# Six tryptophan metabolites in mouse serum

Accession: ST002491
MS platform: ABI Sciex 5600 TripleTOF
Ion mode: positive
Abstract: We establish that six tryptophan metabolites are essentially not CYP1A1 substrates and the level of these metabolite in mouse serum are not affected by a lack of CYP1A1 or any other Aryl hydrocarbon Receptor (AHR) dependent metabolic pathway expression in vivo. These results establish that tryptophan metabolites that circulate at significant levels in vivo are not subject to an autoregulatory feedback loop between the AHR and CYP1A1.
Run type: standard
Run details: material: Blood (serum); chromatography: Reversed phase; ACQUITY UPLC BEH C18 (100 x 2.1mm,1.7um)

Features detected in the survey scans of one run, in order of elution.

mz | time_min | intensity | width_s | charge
433.2583 | 15.17 | 6.9e2 | 64 | -
844.5343 | 15.21 | 1.0e3 | 71 | -
429.2894 | 15.21 | 7.0e2 | 59 | -
722.5023 | 15.21 | 5.4e2 | 14 | -
862.5602 | 15.21 | 5.2e2 | 19 | 2
678.4721 | 15.25 | 1.2e3 | 45 | 1
742.5726 | 15.25 | 1.1e3 | 26 | -
904.5508 | 15.25 | 9.7e2 | 31 | -
445.2606 | 15.25 | 6.3e2 | 40 | -
370.2954 | 15.25 | 6.1e2 | 14 | -
331.2148 | 15.25 | 5.8e2 | 26 | -
389.2560 | 15.25 | 5.0e2 | 17 | -
393.2965 | 15.25 | 3.9e2 | 14 | -
775.5607 | 15.29 | 1.2e3 | 78 | -
432.7566 | 15.29 | 1.1e3 | 124 | -
866.5860 | 15.29 | 9.0e2 | 62 | -
823.0488 | 15.29 | 8.9e2 | 31 | -
892.5910 | 15.29 | 8.3e2 | 57 | 1
445.2651 | 15.29 | 8.2e2 | 19 | -
827.0529 | 15.29 | 7.7e2 | 33 | -
887.5134 | 15.29 | 6.7e2 | 12 | -
375.2499 | 15.29 | 5.9e2 | 10 | -
431.7559 | 15.29 | 5.8e2 | 21 | -
956.5115 | 15.29 | 4.6e2 | 24 | -
771.6087 | 15.33 | 9.9e2 | 48 | -
930.5701 | 15.33 | 8.5e2 | 48 | -
790.0503 | 15.33 | 8.0e2 | 21 | -
784.0758 | 15.33 | 7.4e2 | 52 | -
845.5320 | 15.33 | 7.0e2 | 29 | -
387.1677 | 15.33 | 5.7e2 | 17 | -
480.2793 | 15.33 | 5.1e2 | 40 | -
431.2660 | 15.33 | 4.8e2 | 12 | -
463.3034 | 15.33 | 4.3e2 | 10 | -
305.2455 | 15.33 | 3.4e2 | 19 | -
870.5423 | 15.37 | 1.2e3 | 57 | -
446.7645 | 15.37 | 1.1e3 | 128 | -
849.5481 | 15.37 | 9.9e2 | 17 | -
850.5472 | 15.37 | 9.0e2 | 26 | -
914.5486 | 15.37 | 8.9e2 | 59 | -
805.6172 | 15.37 | 8.7e2 | 50 | -
891.5344 | 15.37 | 6.8e2 | 48 | -
861.5454 | 15.37 | 6.6e2 | 17 | -
690.4677 | 15.37 | 6.5e2 | 21 | -
652.4195 | 15.37 | 5.5e2 | 31 | -
844.6126 | 15.37 | 5.4e2 | 24 | -
373.2198 | 15.37 | 4.9e2 | 48 | -
429.7921 | 15.37 | 4.9e2 | 48 | -
823.6045 | 15.37 | 4.9e2 | 19 | -
849.6190 | 15.37 | 4.7e2 | 48 | -
145.9541 | 15.37 | 3.3e2 | 26 | -
813.0422 | 15.40 | 1.0e3 | 33 | -
807.0605 | 15.40 | 9.8e2 | 67 | -
778.5747 | 15.40 | 7.6e2 | 17 | -
678.4297 | 15.40 | 7.2e2 | 26 | -
791.0542 | 15.40 | 7.0e2 | 21 | -
811.0425 | 15.40 | 5.3e2 | 14 | -
250.1782 | 15.40 | 4.9e2 | 71 | -
863.5600 | 15.40 | 4.1e2 | 21 | -
890.5256 | 15.40 | 4.0e2 | 26 | -
857.0840 | 15.40 | 3.8e2 | 19 | -
838.5511 | 15.44 | 1.2e3 | 55 | -
884.4959 | 15.44 | 8.9e2 | 17 | -
721.5545 | 15.44 | 8.5e2 | 52 | -
924.5663 | 15.44 | 7.9e2 | 29 | -
819.0672 | 15.44 | 7.0e2 | 57 | -
906.4968 | 15.44 | 5.4e2 | 48 | -
525.3696 | 15.44 | 5.3e2 | 29 | -
359.1518 | 15.44 | 5.2e2 | 52 | -
340.1854 | 15.44 | 4.7e2 | 21 | -
775.5489 | 15.48 | 1.0e3 | 40 | -
383.3172 | 15.48 | 8.2e2 | 81 | -
765.5609 | 15.48 | 7.0e2 | 62 | -
817.0667 | 15.48 | 6.9e2 | 50 | -
348.2019 | 15.48 | 5.9e2 | 59 | -
719.5740 | 15.48 | 5.0e2 | 19 | -
419.2591 | 15.52 | 6.6e2 | 24 | -
423.2566 | 15.52 | 6.6e2 | 31 | -
831.9348 | 15.52 | 5.1e2 | 24 | -
399.3061 | 15.52 | 5.0e2 | 21 | -
69.9930 | 15.52 | 4.3e2 | 38 | -
930.4951 | 15.52 | 4.3e2 | 21 | -
676.4535 | 15.52 | 3.3e2 | 12 | -
446.2652 | 15.56 | 1.1e3 | 95 | -
874.5448 | 15.56 | 8.3e2 | 26 | -
952.5483 | 15.56 | 5.3e2 | 24 | -
371.3659 | 15.56 | 3.2e2 | 19 | -
704.4485 | 15.60 | 1.2e3 | 21 | 1
865.5187 | 15.60 | 8.9e2 | 17 | -
802.0470 | 15.60 | 8.1e2 | 62 | -
812.0416 | 15.60 | 7.2e2 | 24 | -
834.4949 | 15.60 | 7.1e2 | 17 | -
162.0763 | 15.60 | 4.8e2 | 50 | -
386.7622 | 15.60 | 4.4e2 | 21 | -
920.5444 | 15.60 | 3.8e2 | 17 | -
649.4319 | 15.60 | 3.6e2 | 19 | -
622.4086 | 15.64 | 1.2e3 | 19 | -
866.5270 | 15.64 | 9.8e2 | 40 | -
836.5456 | 15.64 | 9.7e2 | 10 | -
682.4646 | 15.64 | 8.2e2 | 26 | -
480.3360 | 15.64 | 7.5e2 | 17 | -
853.6089 | 15.64 | 7.4e2 | 43 | -
331.2096 | 15.64 | 6.6e2 | 83 | -
898.5888 | 15.64 | 6.6e2 | 14 | -
674.4384 | 15.64 | 6.3e2 | 29 | -
409.2548 | 15.64 | 6.1e2 | 31 | -
407.2537 | 15.64 | 6.1e2 | 29 | -
862.5640 | 15.64 | 6.0e2 | 19 | -
916.5452 | 15.64 | 5.8e2 | 21 | -
931.5729 | 15.64 | 5.4e2 | 24 | -
412.7739 | 15.64 | 4.9e2 | 19 | -
447.2636 | 15.68 | 7.8e2 | 95 | -
875.5719 | 15.68 | 7.5e2 | 14 | -
443.3337 | 15.68 | 6.3e2 | 62 | -
341.2674 | 15.68 | 6.2e2 | 14 | -
788.5873 | 15.72 | 1.0e3 | 17 | -
767.5404 | 15.72 | 1.0e3 | 19 | -
718.5690 | 15.72 | 9.7e2 | 57 | -
444.7613 | 15.72 | 9.0e2 | 83 | -
796.0742 | 15.72 | 7.7e2 | 33 | -
877.5980 | 15.72 | 6.5e2 | 43 | -
849.5555 | 15.76 | 1.2e3 | 21 | -
512.4140 | 15.76 | 1.2e3 | 12 | -
820.0729 | 15.76 | 1.0e3 | 62 | -
792.0569 | 15.76 | 9.7e2 | 10 | -
851.5494 | 15.76 | 7.7e2 | 19 | -
84.9942 | 15.76 | 7.6e2 | 112 | -
847.5498 | 15.76 | 7.5e2 | 21 | -
809.0644 | 15.76 | 6.7e2 | 43 | -
818.0605 | 15.76 | 6.1e2 | 24 | -
315.1773 | 15.76 | 5.1e2 | 24 | -
902.5167 | 15.76 | 4.5e2 | 24 | -
737.5792 | 15.76 | 4.1e2 | 45 | -
780.0733 | 15.80 | 1.1e3 | 55 | -
480.2809 | 15.80 | 9.1e2 | 36 | -
897.5658 | 15.80 | 9.1e2 | 36 | -
904.4865 | 15.80 | 8.6e2 | 21 | -
744.4798 | 15.80 | 7.8e2 | 40 | -
363.3114 | 15.80 | 7.3e2 | 19 | -
888.5020 | 15.80 | 5.5e2 | 21 | -
226.1801 | 15.80 | 4.4e2 | 31 | -
775.5986 | 15.84 | 9.6e2 | 31 | -
806.0573 | 15.84 | 8.7e2 | 26 | -
424.2741 | 15.84 | 7.9e2 | 29 | -
431.7542 | 15.84 | 6.5e2 | 21 | -
894.5380 | 15.84 | 5.7e2 | 19 | -
827.5579 | 15.88 | 9.2e2 | 71 | -
437.7779 | 15.88 | 9.2e2 | 48 | -
882.5842 | 15.88 | 8.0e2 | 21 | -
816.0565 | 15.88 | 6.9e2 | 31 | -
906.4875 | 15.88 | 4.0e2 | 19 | -
758.5020 | 15.92 | 8.5e2 | 14 | -
868.5335 | 15.92 | 8.1e2 | 21 | -
914.5232 | 15.92 | 5.5e2 | 36 | -
446.2614 | 15.96 | 1.0e3 | 33 | -
728.5529 | 15.96 | 7.5e2 | 21 | -
826.5488 | 16.00 | 9.4e2 | 57 | -
820.0697 | 16.00 | 9.4e2 | 29 | -
853.5450 | 16.00 | 6.2e2 | 26 | -
601.5173 | 16.04 | 1.1e3 | 76 | -
893.5946 | 16.04 | 9.0e2 | 26 | -
907.5691 | 16.04 | 8.9e2 | 33 | -
883.4979 | 16.04 | 8.8e2 | 24 | -
621.2981 | 16.04 | 8.7e2 | 38 | -
340.1887 | 16.04 | 8.4e2 | 29 | -
380.2087 | 16.04 | 8.2e2 | 52 | -
429.7914 | 16.04 | 6.6e2 | 26 | -
813.0478 | 16.08 | 1.2e3 | 26 | -
884.4996 | 16.08 | 9.9e2 | 36 | -
812.0415 | 16.08 | 9.5e2 | 29 | -
392.7828 | 16.08 | 8.2e2 | 121 | -
836.0457 | 16.08 | 7.3e2 | 24 | -
422.7589 | 16.08 | 6.8e2 | 33 | -
373.2222 | 16.08 | 6.4e2 | 26 | -
914.5472 | 16.08 | 5.5e2 | 14 | -
797.0719 | 16.08 | 5.4e2 | 21 | -
750.6090 | 16.08 | 5.0e2 | 19 | -
444.7636 | 16.12 | 1.2e3 | 52 | 2
852.6084 | 16.12 | 1.1e3 | 26 | -
859.5925 | 16.12 | 1.0e3 | 52 | -
810.5277 | 16.12 | 9.6e2 | 21 | -
664.4535 | 16.12 | 9.4e2 | 31 | -
716.5578 | 16.12 | 9.1e2 | 14 | -
813.6060 | 16.12 | 8.7e2 | 14 | -
414.7594 | 16.12 | 5.8e2 | 40 | -
392.2285 | 16.12 | 5.6e2 | 93 | -
482.4037 | 16.12 | 5.5e2 | 40 | -
764.5572 | 16.16 | 1.2e3 | 81 | -
353.1581 | 16.16 | 1.0e3 | 64 | -
779.5618 | 16.16 | 9.9e2 | 29 | -
361.2734 | 16.16 | 7.8e2 | 31 | -
864.5186 | 16.20 | 1.2e3 | 71 | -
706.5431 | 16.20 | 1.1e3 | 26 | -
757.1702 | 16.20 | 9.4e2 | 19 | -
184.0730 | 16.20 | 8.8e2 | 69 | -
878.5395 | 16.20 | 8.7e2 | 17 | -
873.5645 | 16.20 | 8.4e2 | 21 | -
863.0491 | 16.20 | 4.9e2 | 24 | -
803.5503 | 16.24 | 1.1e3 | 55 | -
429.2880 | 16.24 | 8.5e2 | 33 | -
389.2517 | 16.24 | 6.2e2 | 33 | -
